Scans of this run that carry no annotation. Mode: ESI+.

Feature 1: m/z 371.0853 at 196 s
[
266.999:5
279.049:4
293.027:4
297.049:21
307.052:7
325.074:27
326.070:10
351.197:5
353.051:100
354.060:23
]

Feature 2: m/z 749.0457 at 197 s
[
353.050:100
354.040:15
389.077:5
419.034:48
420.084:5
]

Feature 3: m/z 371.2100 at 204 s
[
296.984:12
307.157:4
325.044:12
351.147:5
353.049:100
354.030:15
]

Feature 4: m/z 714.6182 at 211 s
[
353.046:6
383.073:4
385.080:26
430.984:12
500.069:6
501.042:11
625.622:7
626.014:62
626.586:4
627.022:22
635.780:9
635.999:14
636.945:10
668.036:100
669.024:35
681.986:14
]

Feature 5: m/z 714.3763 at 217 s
[
353.050:100
354.036:70
355.055:16
357.057:5
381.101:28
382.090:20
383.075:21
385.057:30
430.946:5
501.014:5
626.004:36
626.990:12
635.927:9
667.996:46
668.984:13
682.006:4
]

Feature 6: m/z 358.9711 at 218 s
[
175.071:88
187.138:16
203.012:82
212.981:16
215.039:100
225.065:34
230.989:29
235.078:20
237.065:24
239.099:27
241.114:23
249.052:31
253.070:30
265.064:22
267.085:75
269.004:18
277.059:16
281.056:21
295.010:35
303.125:49
311.080:25
313.096:42
323.087:28
329.140:31
330.066:72
331.101:52
339.067:26
341.106:34
]

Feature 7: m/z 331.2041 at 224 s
[
199.073:8
211.064:41
212.060:5
213.057:11
215.042:100
216.014:10
225.054:29
226.171:5
229.103:6
235.038:26
237.024:6
239.056:21
243.091:11
253.025:86
254.021:10
255.075:9
263.095:5
267.095:15
271.075:5
279.056:6
281.037:48
282.025:7
285.111:9
294.991:18
299.056:9
311.054:6
313.131:52
314.067:7
]

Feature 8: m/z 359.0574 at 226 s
[
175.024:17
203.047:17
215.028:15
221.091:10
237.060:13
239.094:10
249.103:11
265.052:16
266.045:25
267.079:27
268.078:12
269.070:10
277.079:12
283.088:27
293.099:19
295.091:29
303.111:11
311.061:20
312.067:13
313.112:51
321.039:19
322.050:10
329.088:100
330.077:23
331.094:21
339.099:85
340.031:65
341.074:39
]

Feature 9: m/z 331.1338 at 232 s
[
199.083:20
211.046:43
212.985:10
215.016:100
225.005:22
227.132:14
235.087:29
239.062:19
253.053:55
255.062:14
257.040:12
259.111:9
267.124:17
269.040:9
271.108:14
281.053:34
281.937:10
283.156:18
285.101:12
287.041:20
289.098:20
295.082:18
297.035:25
298.064:9
298.971:15
300.999:20
311.060:41
313.047:53
]

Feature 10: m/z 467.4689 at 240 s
[
215.084:22
229.147:37
240.741:33
261.084:23
317.082:58
333.116:23
361.038:26
369.022:24
379.135:22
381.088:44
382.039:43
400.720:39
405.139:68
407.012:29
417.116:24
423.140:62
423.331:27
427.959:29
432.921:29
436.266:48
443.045:41
446.780:32
448.209:23
448.983:100
450.107:54
451.096:42
455.524:35
465.816:39
]

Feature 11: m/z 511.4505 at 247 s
[
296.209:15
321.147:13
357.022:14
361.181:11
379.042:38
379.254:14
389.115:10
397.145:7
401.116:17
413.178:25
421.147:13
423.150:58
434.053:12
440.053:9
444.027:74
449.166:26
450.053:20
453.653:11
466.054:58
467.268:100
469.140:18
476.147:16
477.118:22
482.116:32
492.991:13
493.186:12
494.208:8
495.115:17
]

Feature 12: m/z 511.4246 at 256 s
[
243.062:5
279.026:4
287.123:5
309.087:5
332.996:8
354.168:7
365.904:5
370.892:7
373.209:4
379.082:5
392.998:8
446.222:4
446.982:18
449.116:5
450.064:4
452.054:10
467.242:18
468.169:9
476.492:4
480.991:4
486.182:4
492.125:14
493.151:13
494.060:100
495.157:7
]

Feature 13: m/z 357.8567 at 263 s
[
174.995:17
199.046:8
203.075:18
215.006:14
223.106:8
225.079:8
237.060:14
239.093:11
249.111:12
251.003:9
253.061:12
262.951:6
265.056:7
267.075:40
277.028:26
279.055:12
281.104:13
283.059:7
285.137:16
295.090:100
299.080:7
313.052:30
314.968:8
321.117:6
323.089:27
327.106:6
339.068:12
341.067:19
]

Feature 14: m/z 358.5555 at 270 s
[
231.016:15
237.080:20
241.044:8
247.083:13
251.073:11
255.041:6
265.107:26
267.051:13
275.027:14
277.123:9
279.077:15
281.096:19
283.191:12
293.020:23
295.095:33
297.091:51
298.138:13
299.121:16
305.095:7
309.065:8
311.076:21
313.046:11
321.036:20
322.081:7
323.117:27
339.055:100
340.009:17
341.055:51
]

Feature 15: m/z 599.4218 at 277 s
[
278.053:25
335.084:27
344.026:28
345.086:35
361.115:24
368.060:37
405.835:25
421.085:24
428.084:28
433.241:29
449.134:68
455.120:34
479.459:31
484.149:30
531.792:65
536.089:47
536.898:24
537.191:100
541.963:26
542.139:24
550.243:28
555.309:87
555.887:27
571.272:25
580.158:85
580.964:38
581.618:23
582.145:36
]

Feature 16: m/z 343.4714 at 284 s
[
175.034:100
176.010:23
187.065:14
195.115:9
203.035:83
213.007:17
215.043:65
216.018:16
227.048:9
231.069:22
233.122:10
241.119:17
253.047:12
269.119:13
279.102:18
281.089:28
285.172:16
286.064:14
287.112:64
297.075:20
300.064:9
307.220:11
314.073:31
315.134:47
315.999:9
324.062:24
325.073:11
327.098:26
]

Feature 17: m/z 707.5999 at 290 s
[
349.073:12
350.089:6
363.114:26
364.118:10
365.097:33
366.138:12
367.085:100
368.082:15
395.100:7
]

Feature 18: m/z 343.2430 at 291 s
[
175.059:17
203.027:13
215.038:13
237.164:8
249.081:9
251.100:18
253.103:8
257.043:10
259.092:15
267.097:28
268.061:7
269.078:27
277.083:13
279.085:13
281.077:14
285.139:7
287.103:9
295.085:47
296.081:12
297.089:35
298.102:8
305.081:7
308.063:8
314.133:8
315.141:8
323.091:100
324.107:23
325.075:18
]

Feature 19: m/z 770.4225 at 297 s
[
379.064:9
381.099:13
395.097:27
396.117:11
397.103:12
399.178:16
411.131:13
412.137:5
413.167:16
415.132:8
425.136:6
427.137:6
429.132:4
443.103:6
709.305:6
753.339:100
754.000:5
754.290:20
]

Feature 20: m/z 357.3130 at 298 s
[
223.114:5
225.057:11
233.040:5
237.142:6
239.046:5
241.055:4
251.093:5
253.048:13
265.098:14
266.101:6
269.103:5
275.117:4
279.099:6
281.068:11
283.101:35
284.096:7
293.074:24
294.107:6
295.062:4
297.084:8
311.080:21
312.072:5
321.065:43
322.068:10
339.058:100
340.087:21
]

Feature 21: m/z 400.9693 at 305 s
[
221.135:6
225.119:7
249.055:7
251.014:6
252.068:4
253.026:5
263.077:12
265.054:7
267.048:10
269.009:7
277.051:10
279.066:9
281.077:17
295.064:18
297.071:6
299.074:12
305.080:14
313.140:6
321.088:7
323.067:93
324.060:19
339.079:5
341.078:100
342.076:25
365.123:27
366.088:11
383.057:5
384.164:6
]

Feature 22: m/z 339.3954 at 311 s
[
175.092:8
237.089:10
239.076:18
241.106:11
247.055:15
250.094:10
251.026:13
253.026:14
257.033:18
265.048:27
267.045:13
269.122:11
275.052:24
277.023:9
279.075:13
283.090:13
293.081:65
294.076:12
295.087:16
296.030:8
297.043:22
303.100:8
310.093:10
311.064:25
321.077:100
322.082:23
324.023:63
324.998:10
]

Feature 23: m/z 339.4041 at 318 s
[
211.025:9
237.089:11
239.030:16
247.085:15
250.024:11
251.086:11
257.036:14
265.067:39
267.117:12
269.066:10
275.131:13
278.070:10
279.043:33
281.047:10
283.147:18
292.100:11
293.054:55
295.056:25
296.112:20
297.117:17
303.130:17
307.057:11
311.129:31
321.110:100
322.080:15
323.112:13
324.026:66
325.117:15
]

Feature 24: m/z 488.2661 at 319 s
[
334.128:4
341.102:4
350.090:5
352.198:7
354.082:100
355.103:25
356.069:12
366.088:5
368.058:8
378.162:9
382.088:4
384.162:4
396.123:21
397.069:8
410.100:6
428.127:74
429.064:13
]

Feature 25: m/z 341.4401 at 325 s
[
159.073:16
175.050:56
203.018:100
204.013:19
215.041:30
221.130:9
223.054:10
224.059:9
225.082:21
228.973:10
231.008:16
237.102:8
238.093:12
239.020:27
241.069:25
242.098:9
243.036:15
244.986:9
249.102:9
253.198:10
267.109:32
271.073:11
285.072:16
295.126:20
297.104:11
312.079:31
313.107:46
314.031:9
]

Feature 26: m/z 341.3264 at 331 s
[
175.076:56
185.073:16
187.098:20
197.077:16
203.021:100
204.081:19
211.108:19
215.055:51
225.053:44
229.067:19
231.019:18
235.062:16
239.092:71
240.108:20
241.041:22
243.082:26
249.149:32
253.086:29
263.073:24
267.084:45
277.097:28
281.103:36
283.081:20
285.058:39
295.169:50
312.103:67
313.071:69
323.121:34
]

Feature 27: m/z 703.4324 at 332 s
[
363.099:15
685.132:100
686.124:33
]

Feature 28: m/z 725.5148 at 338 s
[
346.193:8
348.129:4
349.119:8
351.120:11
353.128:8
381.079:5
383.183:10
385.127:6
396.191:4
397.121:7
399.128:8
493.124:8
494.158:6
553.094:100
554.133:29
555.195:4
625.003:7
665.186:8
666.149:4
705.191:8
706.233:10
709.348:39
723.403:18
]

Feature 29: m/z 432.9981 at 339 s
[
229.041:25
230.057:7
245.041:11
250.989:6
269.047:12
271.057:19
279.083:6
285.075:10
295.013:16
299.043:81
300.077:13
313.129:12
317.132:7
323.114:23
324.140:6
327.073:11
341.085:33
342.035:6
355.008:28
359.084:16
365.055:17
373.090:24
383.118:10
391.052:100
392.056:22
401.118:6
413.135:21
415.113:20
]

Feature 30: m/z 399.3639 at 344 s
[
235.049:5
237.090:9
246.981:8
253.019:12
261.009:5
263.041:21
265.101:10
275.079:9
277.111:6
279.077:11
281.061:100
282.028:15
283.111:8
293.084:34
295.035:7
297.071:61
298.040:12
303.041:18
304.055:6
311.040:20
312.034:7
321.027:81
322.027:15
339.056:65
340.086:7
357.063:6
363.174:7
381.114:13
]

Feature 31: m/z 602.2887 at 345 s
[
281.045:5
309.076:5
462.115:5
466.121:10
468.149:9
470.097:8
480.133:18
482.093:5
492.073:11
496.121:4
506.130:9
510.119:26
511.096:8
524.103:20
525.113:6
542.091:100
543.084:17
566.099:8
584.106:6
]

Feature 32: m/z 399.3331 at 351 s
[
235.059:10
247.106:8
251.098:7
253.076:10
263.011:18
265.054:7
267.141:7
277.053:10
279.140:13
281.042:100
282.014:22
293.077:36
295.155:11
297.084:46
298.107:8
303.086:14
311.090:17
312.104:7
319.140:8
321.067:67
322.042:18
333.105:6
339.070:67
340.109:11
356.966:6
379.116:8
380.179:9
381.114:22
]

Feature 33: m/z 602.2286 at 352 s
[
309.146:5
462.119:6
466.117:11
468.120:14
469.125:5
470.056:7
480.086:18
481.128:5
482.134:7
492.128:10
496.105:4
506.156:9
510.120:26
511.136:9
514.137:4
524.126:28
525.174:4
542.108:100
543.095:23
566.037:9
584.102:5
600.209:7
]

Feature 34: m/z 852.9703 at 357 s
[
398.289:18
706.405:100
707.407:51
708.427:12
]

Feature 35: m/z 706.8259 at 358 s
[
380.258:4
398.313:56
399.335:11
560.323:100
561.326:41
562.291:9
687.169:7
]

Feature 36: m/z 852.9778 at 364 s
[
398.301:26
399.352:8
560.339:5
706.423:100
707.380:51
708.400:11
]

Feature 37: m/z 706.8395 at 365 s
[
348.099:4
363.097:8
364.046:8
365.083:10
366.160:4
367.105:5
380.354:6
398.293:41
399.274:15
560.330:100
561.275:34
562.370:6
687.179:9
688.194:5
]

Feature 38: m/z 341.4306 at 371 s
[
175.093:42
176.087:8
185.058:7
187.080:9
197.126:9
203.046:100
203.977:7
215.078:19
221.104:8
225.100:38
231.000:11
239.082:19
243.064:37
244.100:7
249.115:11
253.065:18
255.078:11
267.101:36
268.112:9
271.082:17
281.107:8
285.138:17
295.111:27
299.074:15
305.146:7
313.118:87
314.132:17
323.119:22
]

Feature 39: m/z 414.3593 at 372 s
[
141.989:8
175.107:9
251.229:12
269.206:14
295.142:13
305.198:8
323.141:19
327.216:9
337.027:17
341.188:8
351.300:16
353.166:20
355.157:14
367.204:14
368.176:9
377.197:18
378.101:14
379.082:16
381.048:10
382.312:19
383.197:20
394.184:20
395.171:100
396.100:51
396.300:19
397.142:46
398.186:11
412.337:56
]

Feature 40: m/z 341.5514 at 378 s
[
175.023:38
183.079:13
187.042:14
203.037:100
213.078:16
223.039:12
227.012:17
231.095:12
237.033:11
239.110:21
241.090:17
251.056:15
253.129:19
263.083:12
267.054:19
269.123:11
277.125:11
279.082:31
281.113:14
284.049:12
285.111:25
295.142:34
297.112:29
313.128:53
314.119:26
315.139:20
323.089:39
324.120:14
]

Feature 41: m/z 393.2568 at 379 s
[
235.135:9
245.041:9
249.163:7
251.137:8
253.184:10
267.122:12
268.080:10
278.984:11
287.129:17
305.056:7
313.288:7
319.084:7
331.294:10
345.116:9
346.966:11
348.099:8
349.118:8
355.092:18
357.262:9
359.272:9
361.082:12
363.216:8
365.167:15
373.203:53
374.113:30
375.144:100
376.132:11
377.166:9
]

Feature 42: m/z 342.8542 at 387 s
[
175.065:52
184.939:13
187.096:18
203.051:71
225.071:14
231.006:25
237.165:23
239.039:26
243.139:19
245.137:13
249.068:20
263.076:14
267.095:33
271.112:45
276.998:15
281.111:32
283.038:23
295.107:47
297.091:23
298.052:15
299.099:20
313.163:68
315.203:15
323.140:100
323.289:29
324.141:19
325.167:74
326.129:25
]

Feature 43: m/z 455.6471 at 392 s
[
239.120:10
255.131:9
257.123:13
297.103:5
307.147:8
321.163:7
353.216:4
391.251:4
401.274:5
419.251:33
420.282:18
421.312:8
436.291:5
437.212:100
438.253:30
439.232:12
]

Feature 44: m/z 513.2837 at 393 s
[
429.200:7
431.159:7
453.178:7
485.195:5
495.221:100
496.256:28
497.253:12
]

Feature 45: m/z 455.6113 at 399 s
[
255.092:5
257.160:11
279.079:6
281.127:6
297.114:8
307.195:6
309.208:4
311.155:5
321.173:5
323.189:4
325.179:13
337.258:4
353.174:5
391.271:7
401.259:4
409.240:6
419.250:41
420.237:16
421.197:7
425.197:4
436.204:8
437.216:100
438.237:26
439.298:16
]

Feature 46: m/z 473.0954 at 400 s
[
153.060:16
215.131:27
227.110:12
233.115:9
237.133:21
279.198:9
281.207:12
297.069:15
299.208:13
305.050:8
307.098:9
323.242:8
327.231:9
343.175:12
353.135:20
371.119:28
391.242:8
419.224:21
420.198:8
425.199:9
435.227:25
437.239:71
438.245:18
439.107:36
453.201:69
454.240:23
455.223:100
456.265:25
]

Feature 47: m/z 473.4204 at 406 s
[
153.047:11
233.112:25
237.118:35
269.141:11
297.065:12
299.114:12
325.106:11
343.146:10
345.161:11
353.138:13
355.098:10
371.100:35
391.273:11
399.201:57
409.228:58
410.189:16
411.169:10
419.211:31
427.174:16
428.196:11
437.179:74
438.218:34
439.143:14
445.102:9
454.314:19
455.228:100
456.260:27
457.197:31
]

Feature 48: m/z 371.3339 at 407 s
[
205.072:32
206.105:19
261.166:23
264.186:18
278.180:23
279.217:21
283.100:26
293.003:19
296.036:77
297.125:26
301.113:15
307.118:30
309.094:23
310.113:22
311.085:32
312.103:29
324.140:17
325.169:22
325.970:20
327.124:28
328.129:15
335.134:18
338.065:52
343.174:47
351.164:22
352.207:61
353.148:100
354.167:20
]

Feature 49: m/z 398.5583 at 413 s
[
126.073:12
143.058:10
147.164:27
157.102:22
159.052:18
171.061:10
185.056:12
197.105:19
209.109:9
213.126:15
253.048:22
254.206:13
293.205:16
319.095:9
321.151:30
326.273:9
327.248:30
328.236:9
335.146:35
336.179:12
353.221:18
363.112:100
370.142:10
379.194:25
380.249:22
381.171:99
382.147:26
383.339:32
]

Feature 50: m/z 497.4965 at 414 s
[
307.114:4
319.111:13
397.197:8
413.212:9
421.229:19
422.291:7
434.956:5
439.195:7
451.234:8
454.217:5
460.274:8
461.237:12
463.238:17
467.241:12
468.245:5
469.209:6
476.230:4
477.204:5
478.192:21
479.218:100
480.191:36
481.208:94
]

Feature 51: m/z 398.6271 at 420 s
[
145.103:9
147.082:7
157.042:14
211.014:8
263.055:8
279.087:6
293.140:9
309.131:10
319.136:7
323.113:13
325.162:8
327.253:9
333.175:11
335.238:14
337.122:10
339.170:18
345.069:11
351.175:27
353.171:17
361.174:21
363.146:31
367.183:7
369.163:8
379.186:100
380.176:29
381.154:50
382.318:9
388.179:8
]

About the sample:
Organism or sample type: Fungi
MS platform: amaZon X
Preparation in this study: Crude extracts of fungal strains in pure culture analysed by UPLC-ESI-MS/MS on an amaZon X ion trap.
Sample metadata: method: UPLC-ESI-MS/MS, amaZon X; material: crude extract of pure fungal culture; setting: root endosphere isolate
Data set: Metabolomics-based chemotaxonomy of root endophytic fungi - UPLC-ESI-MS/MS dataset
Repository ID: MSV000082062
